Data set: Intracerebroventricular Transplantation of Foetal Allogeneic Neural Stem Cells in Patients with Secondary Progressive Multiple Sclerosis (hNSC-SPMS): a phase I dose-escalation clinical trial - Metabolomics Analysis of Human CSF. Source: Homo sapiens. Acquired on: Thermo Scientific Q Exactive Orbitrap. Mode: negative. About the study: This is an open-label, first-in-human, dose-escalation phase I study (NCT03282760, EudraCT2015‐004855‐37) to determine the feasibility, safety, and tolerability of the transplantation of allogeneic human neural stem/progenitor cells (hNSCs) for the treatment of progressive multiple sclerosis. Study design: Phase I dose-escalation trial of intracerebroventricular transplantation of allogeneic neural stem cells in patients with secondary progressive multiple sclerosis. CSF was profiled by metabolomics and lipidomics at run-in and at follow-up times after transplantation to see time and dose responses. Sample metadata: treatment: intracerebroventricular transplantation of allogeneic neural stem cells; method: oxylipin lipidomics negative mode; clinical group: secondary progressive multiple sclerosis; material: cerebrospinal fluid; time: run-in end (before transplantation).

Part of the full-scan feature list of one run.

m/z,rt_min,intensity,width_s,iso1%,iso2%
381.053,5.30,9.2e4,3,-,-
129.054,5.30,8.7e4,20,-,-
156.980,5.30,5.7e4,4,-,-
101.932,5.30,4.9e4,4,-,-
138.026,5.30,4.9e4,4,-,-
167.019,5.30,1.3e5,3,-,-
657.158,5.30,8.7e4,16,-,-
589.086,5.32,3.0e5,2,48,79
509.064,5.32,1.7e5,3,-,-
449.312,5.32,1.2e5,2,-,-
507.030,5.32,1.1e5,2,-,-
599.114,5.32,7.9e4,1,-,-
531.046,5.32,7.6e4,2,-,-
187.097,5.32,4.9e4,4,-,-
553.110,5.32,9.5e4,3,-,-
607.470,5.32,8.5e4,3,-,-
159.893,5.32,5.3e4,2,-,-
128.034,5.32,2.7e4,5,-,-
567.089,5.33,1.7e5,3,-,-
431.033,5.33,1.1e5,9,-,-
568.089,5.33,1.0e5,3,53,-
495.049,5.33,7.7e4,2,-,-
377.003,5.33,6.0e4,2,-,-
121.028,5.33,5.9e4,7,-,-
433.066,5.33,5.6e4,1,-,-
185.118,5.33,4.8e4,2,-,-
125.034,5.33,2.6e4,17,-,-
265.148,5.33,7.8e4,7,-,-
595.101,5.33,7.8e4,3,-,-
387.097,5.33,6.8e4,3,-,-
433.011,5.33,6.7e4,3,-,-
419.051,5.33,5.8e4,2,-,-
213.149,5.33,5.4e4,1,-,-
596.102,5.33,5.0e4,1,-,-
145.049,5.33,4.4e4,3,-,-
651.086,5.33,3.8e4,1,-,-
131.070,5.33,3.5e4,17,-,-
241.181,5.33,3.4e4,3,-,-
323.221,5.33,3.2e4,2,-,-
517.031,5.33,3.0e4,2,-,-
173.117,5.33,2.8e4,8,-,-
435.008,5.33,2.5e4,3,-,-
127.039,5.33,1.9e4,8,-,-
146.982,5.34,3.8e4,16,-,-
451.023,5.34,4.7e4,2,-,-
299.259,5.34,3.9e4,3,-,-
114.933,5.34,2.5e4,2,-,-
301.023,5.35,1.3e5,4,-,-
656.160,5.35,9.8e4,18,-,-
729.178,5.35,5.6e4,17,-,-
167.044,5.35,4.2e4,5,-,-
300.025,5.35,1.8e5,5,-,-
107.024,5.35,2.6e4,17,-,-
269.151,5.35,2.5e4,14,-,-
204.940,5.35,2.2e4,15,-,-
159.102,5.35,2.2e4,16,-,-
125.071,5.35,2.2e4,16,-,-
269.212,5.36,5.9e4,21,-,-
557.059,5.36,2.7e4,3,-,-
317.106,5.37,3.7e4,6,-,-
433.103,5.37,2.1e4,10,-,-
108.044,5.38,2.2e4,16,-,-
199.133,5.38,3.1e4,17,-,-
201.037,5.38,2.7e4,16,-,-
531.046,5.39,7.6e4,3,33,23
433.066,5.39,4.0e4,3,-,-
660.026,5.39,2.6e4,3,63,-
643.141,5.39,2.5e4,3,53,-
491.090,5.39,2.1e4,3,-,-
667.048,5.40,2.8e5,2,56,42
418.958,5.40,1.8e5,2,38,26
509.064,5.40,1.4e5,2,40,28
589.087,5.40,8.9e4,3,49,61
391.019,5.40,7.9e4,3,26,-
662.056,5.40,4.6e4,2,64,46
527.020,5.40,4.2e4,2,-,-
553.110,5.40,3.5e4,3,53,32
659.027,5.40,3.4e4,3,-,-
467.053,5.40,3.3e4,2,-,-
535.098,5.40,2.7e4,2,-,-
683.092,5.40,2.5e4,2,-,-
528.021,5.40,2.4e4,2,49,-
437.025,5.40,2.4e4,2,-,-
164.082,5.40,2.4e4,15,-,-
657.020,5.40,2.3e4,2,-,-
318.980,5.40,2.2e4,2,-,-
705.023,5.40,2.2e4,2,-,-
569.067,5.40,2.1e4,4,-,-
713.053,5.40,1.1e5,2,52,41
759.044,5.40,9.1e4,3,64,43
689.093,5.40,7.7e4,3,60,38
735.035,5.40,4.0e4,2,68,54
123.055,5.40,3.5e4,18,-,-
576.997,5.40,3.5e4,2,39,-
453.162,5.40,3.2e4,3,-,-
582.050,5.40,3.1e4,2,-,-
689.031,5.40,3.0e4,3,55,-
490.997,5.40,3.0e4,2,-,-
703.024,5.40,2.2e4,2,-,-
703.108,5.40,2.1e4,2,-,-
154.086,5.41,3.0e4,17,-,-
149.071,5.41,2.7e4,15,-,-
439.283,5.42,4.5e4,3,28,35
271.228,5.44,1.0e5,4,23,-
433.011,5.44,8.5e4,4,33,24
649.089,5.44,7.8e4,4,47,68
493.070,5.44,6.7e4,5,38,26
451.023,5.44,6.4e4,4,32,22
591.050,5.44,2.7e4,4,50,36
595.102,5.45,1.3e5,4,53,42
573.090,5.45,3.1e4,4,45,66
369.301,5.45,2.4e4,3,-,-
773.095,5.45,2.3e4,3,68,49
659.402,5.46,3.6e4,3,37,-
505.051,5.46,2.8e4,4,48,31
537.114,5.46,2.5e4,4,-,-
238.931,5.46,1.8e4,15,-,-
295.189,5.46,4.8e4,3,-,-
227.201,5.47,1.1e5,2,15,-
489.278,5.47,4.2e4,4,29,-
302.023,5.47,3.5e4,2,-,-
238.671,5.47,2.4e4,6,-,-
216.124,5.47,2.2e4,16,-,-
654.459,5.47,2.2e4,5,-,-
227.165,5.47,2.0e4,16,-,-
419.302,5.47,1.9e4,2,-,-
707.077,5.48,2.1e5,2,66,75
581.049,5.48,1.9e5,2,51,32
490.996,5.48,9.9e4,2,45,24
739.088,5.48,7.2e4,2,64,61
717.105,5.48,5.9e4,2,57,48
649.035,5.48,5.0e4,2,46,39
734.096,5.48,4.9e4,2,68,45
641.107,5.48,2.7e4,3,54,-
433.030,5.48,2.5e4,8,-,-
762.132,5.48,2.1e4,2,-,-
615.074,5.48,2.1e4,4,45,-
159.008,5.48,2.5e4,3,-,-
233.028,5.48,2.5e4,3,-,-
307.047,5.48,2.3e4,3,-,-
761.133,5.48,2.2e4,2,-,-
721.129,5.49,8.6e4,3,59,95
137.071,5.49,3.9e4,18,-,-
121.039,5.49,2.6e4,16,-,-
133.040,5.49,2.0e4,16,-,-
568.362,5.50,6.8e4,3,31,-
685.417,5.50,2.8e4,3,45,-
433.332,5.50,2.3e4,4,-,-
691.428,5.50,4.1e4,5,44,-
327.233,5.51,1.6e5,2,29,-
395.220,5.51,2.2e4,2,-,-
343.053,5.51,2.0e4,6,-,-
659.027,5.52,2.6e4,3,58,48
365.246,5.53,1.2e5,3,20,42
297.244,5.53,5.7e4,6,-,-
655.068,5.53,1.9e4,4,-,-
613.076,5.55,1.5e5,2,52,35
649.054,5.55,4.1e4,2,-,-
717.444,5.55,3.1e4,4,33,-
651.052,5.55,2.4e4,2,-,-
659.082,5.55,2.1e4,2,-,-
223.375,5.55,3.1e4,4,-,-
141.066,5.55,2.8e4,17,-,-
669.282,5.57,2.0e4,2,63,-
731.157,5.57,2.8e5,2,65,51
490.997,5.57,2.2e5,2,35,29
761.132,5.57,2.1e5,3,57,43
739.087,5.57,1.5e5,2,60,43
557.060,5.57,1.1e5,4,43,67
734.096,5.57,9.9e4,3,63,51
785.093,5.57,6.7e4,2,68,57
755.133,5.57,6.2e4,2,43,39
649.035,5.57,6.0e4,2,64,34
447.082,5.57,5.0e4,2,-,-
457.317,5.57,4.5e4,3,33,-
775.148,5.57,4.2e4,2,79,61
723.128,5.57,3.9e4,3,-,-
759.114,5.57,3.2e4,3,61,-
641.107,5.57,3.1e4,3,67,41
657.047,5.57,3.0e4,3,-,-
627.056,5.57,2.6e4,2,59,-
163.061,5.57,2.5e4,3,-,-
255.196,5.57,2.5e4,16,-,-
740.121,5.57,2.4e4,2,-,-
747.117,5.57,2.2e4,2,-,-
672.908,5.57,2.0e4,2,59,-
770.132,5.57,1.9e4,3,-,-
480.310,5.58,3.4e4,2,-,-
658.048,5.58,2.1e4,3,-,-
741.121,5.58,1.9e4,2,-,-
538.114,5.59,3.6e4,2,-,-
611.115,5.59,3.6e4,4,56,42
116.920,5.59,2.7e4,16,-,-
418.959,5.59,2.5e4,3,-,-
474.192,5.59,2.3e4,2,-,-
505.145,5.59,2.1e4,4,-,-
255.233,5.60,2.8e5,4,17,-
365.246,5.60,2.0e5,2,19,39
115.919,5.60,1.9e5,16,-,-
493.069,5.60,1.1e5,2,38,-
509.010,5.60,6.6e4,3,48,-
727.086,5.60,5.1e4,2,52,42
383.102,5.60,3.7e4,2,-,-
429.195,5.60,2.3e4,2,-,-
539.112,5.60,2.2e4,2,-,-
725.087,5.61,7.4e4,2,-,-
411.158,5.61,3.5e4,16,28,-
284.267,5.61,2.8e4,2,-,-
549.131,5.62,1.7e5,4,-,-
565.164,5.63,2.7e5,4,-,-
100.932,5.63,2.6e5,5,-,-
461.391,5.63,2.4e5,2,-,-
208.975,5.63,2.2e5,2,-,-
115.405,5.63,1.9e5,2,-,-
120.825,5.63,1.8e5,2,-,-
283.264,5.63,1.7e5,4,-,-
393.071,5.63,1.7e5,2,-,-
462.396,5.63,1.5e5,2,-,-
301.005,5.63,1.3e5,2,-,-
284.974,5.63,1.2e5,3,-,-
460.846,5.63,1.1e5,3,-,-
560.148,5.63,1.1e5,3,-,-
538.131,5.63,1.1e5,3,-,-
555.097,5.63,1.0e5,3,-,-
340.001,5.63,9.8e4,2,-,-
375.024,5.63,9.4e4,4,-,-
103.039,5.63,9.4e4,2,-,-
171.102,5.63,8.2e4,3,-,-
120.942,5.63,7.4e4,3,-,-
375.059,5.63,7.3e4,3,-,-
633.057,5.63,2.8e5,2,-,-
281.016,5.63,2.8e5,2,-,-
529.104,5.63,2.5e5,3,31,-
653.088,5.63,2.1e5,2,-,-
639.127,5.63,2.1e5,2,-,-
566.163,5.63,2.0e5,3,55,-
431.123,5.63,1.8e5,3,-,-
355.034,5.63,1.6e5,2,-,-
579.180,5.63,1.4e5,2,-,-
635.055,5.63,1.4e5,2,-,-
550.131,5.63,1.2e5,3,-,-
559.093,5.63,1.2e5,2,-,-
460.833,5.63,1.2e5,2,-,-
357.014,5.63,9.5e4,3,-,-
134.893,5.63,8.8e4,6,-,-
120.959,5.63,6.5e4,3,-,-
287.044,5.63,5.7e4,2,-,-
537.133,5.64,1.5e5,4,-,-
171.027,5.64,3.8e4,3,-,-
449.045,5.65,1.4e5,4,-,-
507.915,5.65,1.0e5,2,-,-
338.990,5.65,3.8e4,2,-,-
611.133,5.66,2.6e5,2,53,47
525.077,5.66,7.8e4,2,-,-
491.090,5.66,7.6e4,2,-,-
367.264,5.67,9.4e4,2,-,-
419.051,5.67,5.1e4,2,-,-
225.007,5.67,4.7e4,12,-,-
195.014,5.67,4.3e4,2,-,-
725.087,5.68,2.7e5,1,47,83
509.010,5.68,1.5e5,1,-,-
431.033,5.68,6.6e4,8,-,-
340.203,5.68,4.9e4,4,-,-
583.028,5.68,4.2e4,2,-,-
411.158,5.68,2.5e4,4,-,-
101.932,5.68,2.4e4,4,-,-
137.026,5.69,2.9e5,2,-,-
699.186,5.69,2.0e5,3,50,40
433.103,5.69,1.8e5,2,29,-
167.019,5.69,9.6e4,4,-,-
707.076,5.69,9.5e4,2,-,-
137.044,5.69,9.1e4,2,-,-
709.077,5.69,8.4e4,2,-,-
243.053,5.69,6.3e4,2,-,-
162.893,5.69,5.6e4,2,-,-
117.927,5.69,5.4e4,4,-,-
674.148,5.69,5.4e4,2,-,-
227.022,5.69,5.0e4,3,-,-
265.148,5.69,5.0e4,4,-,-
490.998,5.69,4.8e4,2,-,-
169.034,5.69,4.3e4,2,-,-
697.171,5.69,3.4e4,3,-,-
160.892,5.69,2.3e4,3,-,-
315.058,5.69,1.5e5,3,-,-
300.043,5.69,1.3e5,3,-,-
672.149,5.69,1.1e5,2,-,-
285.065,5.69,1.1e5,2,-,-
211.046,5.69,8.5e4,2,-,-
713.202,5.69,5.2e4,2,-,-
207.087,5.69,3.6e4,2,-,-
361.080,5.69,3.2e4,2,-,-
371.052,5.69,3.0e4,2,-,-
159.893,5.69,2.9e4,5,-,-
506.925,5.69,2.4e4,2,-,-
165.261,5.70,1.9e5,2,-,-
136.047,5.70,9.7e4,2,-,-
301.041,5.70,4.9e4,2,-,-
656.909,5.70,4.1e4,2,-,-
283.086,5.70,3.3e4,3,-,-
152.005,5.70,2.8e4,3,-,-
296.512,5.70,2.5e4,1,-,-
313.656,5.70,1.9e5,2,21,18
312.498,5.70,1.7e5,3,-,-
164.818,5.70,1.7e5,2,-,-
650.126,5.70,1.3e5,3,39,-
673.149,5.70,8.2e4,2,-,-
499.364,5.70,6.6e4,3,-,-
210.066,5.70,6.2e4,3,-,-
239.444,5.70,6.2e4,2,-,-
133.068,5.70,5.9e4,2,-,-
223.375,5.70,5.8e4,2,-,-
238.672,5.70,5.1e4,2,-,-
222.679,5.70,4.9e4,2,-,-
422.191,5.70,4.6e4,5,-,-
241.039,5.70,4.1e4,6,-,-
313.496,5.70,3.8e4,2,-,-
297.581,5.70,3.6e4,2,-,-
746.119,5.70,3.2e4,4,-,-
710.078,5.70,2.6e4,3,-,-
138.026,5.70,2.1e4,2,-,-
312.507,5.71,7.0e4,3,-,-
164.821,5.71,6.7e4,3,-,-
197.807,5.71,2.2e4,3,-,-
378.276,5.72,5.1e4,7,-,-
432.033,5.72,2.0e4,3,-,-
475.132,5.73,2.3e5,2,39,22
521.137,5.73,1.2e5,2,44,30
751.078,5.73,1.9e4,2,-,-
659.027,5.74,1.1e5,3,63,44
785.054,5.74,8.3e4,2,62,77
613.076,5.74,8.0e4,2,58,37
795.148,5.74,6.4e4,2,-,-
797.146,5.74,5.8e4,2,55,-
796.148,5.74,5.8e4,2,-,-
749.078,5.74,3.1e4,3,-,-
116.920,5.75,1.8e4,3,-,-
670.122,5.76,2.9e4,2,-,-
631.079,5.76,2.0e4,1,-,-
477.344,5.76,6.7e4,2,-,-
669.459,5.76,2.7e4,2,-,-
701.166,5.77,2.4e5,2,58,34
423.009,5.77,1.4e5,2,29,-
589.070,5.77,1.3e5,2,53,32
771.116,5.77,1.1e5,2,61,53
347.011,5.77,1.1e5,2,-,-
304.964,5.77,9.8e4,2,-,-
699.148,5.77,9.7e4,3,51,-
538.096,5.77,7.8e4,3,-,-
389.058,5.77,4.1e4,2,-,-
714.163,5.77,3.0e4,2,-,-
641.107,5.77,2.9e5,4,54,-
419.051,5.77,2.7e5,3,28,20
696.147,5.77,2.3e5,2,63,49
465.056,5.77,1.2e5,2,23,-
695.166,5.77,1.1e5,3,-,-
539.093,5.77,1.0e5,3,36,23
681.151,5.77,6.1e4,3,-,-
703.142,5.77,5.8e4,2,60,-
715.182,5.77,4.5e4,3,57,-
682.151,5.77,4.3e4,3,60,-
274.972,5.77,3.4e4,2,-,-
680.155,5.77,3.0e4,2,-,-
741.192,5.77,2.3e4,1,-,-
710.165,5.78,9.5e4,3,62,45
519.833,5.78,6.9e4,2,-,-
573.109,5.78,5.5e4,3,49,-
463.096,5.78,4.6e4,2,-,-
301.006,5.78,3.3e4,1,-,-
415.092,5.78,3.1e4,2,-,-
156.980,5.78,2.4e4,7,-,-
198.088,5.78,2.1e4,4,-,-
165.261,5.78,1.5e5,2,-,-
240.064,5.78,1.2e5,4,-,-
522.326,5.78,1.0e5,2,49,30
571.111,5.78,7.1e4,3,-,-
164.817,5.78,5.6e4,3,-,-
572.112,5.78,4.7e4,2,-,-
167.019,5.78,4.4e4,3,-,-
223.375,5.78,4.4e4,5,-,-
746.168,5.78,3.5e4,1,-,-
739.192,5.78,3.4e4,3,-,-
243.053,5.78,3.3e4,3,-,-
775.203,5.78,3.1e4,1,-,-
774.204,5.78,2.6e4,2,-,-
450.080,5.78,2.5e4,2,-,-
343.053,5.78,2.4e4,2,-,-
305.964,5.78,2.3e4,2,-,-
719.149,5.79,2.3e5,3,54,74
224.031,5.79,1.3e5,3,-,-
643.105,5.79,1.2e5,4,43,-
164.820,5.79,9.3e4,2,-,-
519.854,5.79,6.2e4,2,-,-
241.063,5.79,6.0e4,6,-,-
639.127,5.79,5.9e4,3,57,-
210.066,5.79,5.7e4,4,-,-
239.445,5.79,4.1e4,2,-,-
599.061,5.79,3.7e4,3,-,-
773.205,5.79,3.1e4,2,-,-
713.164,5.79,2.7e4,2,-,-
581.049,5.80,2.7e5,3,48,35
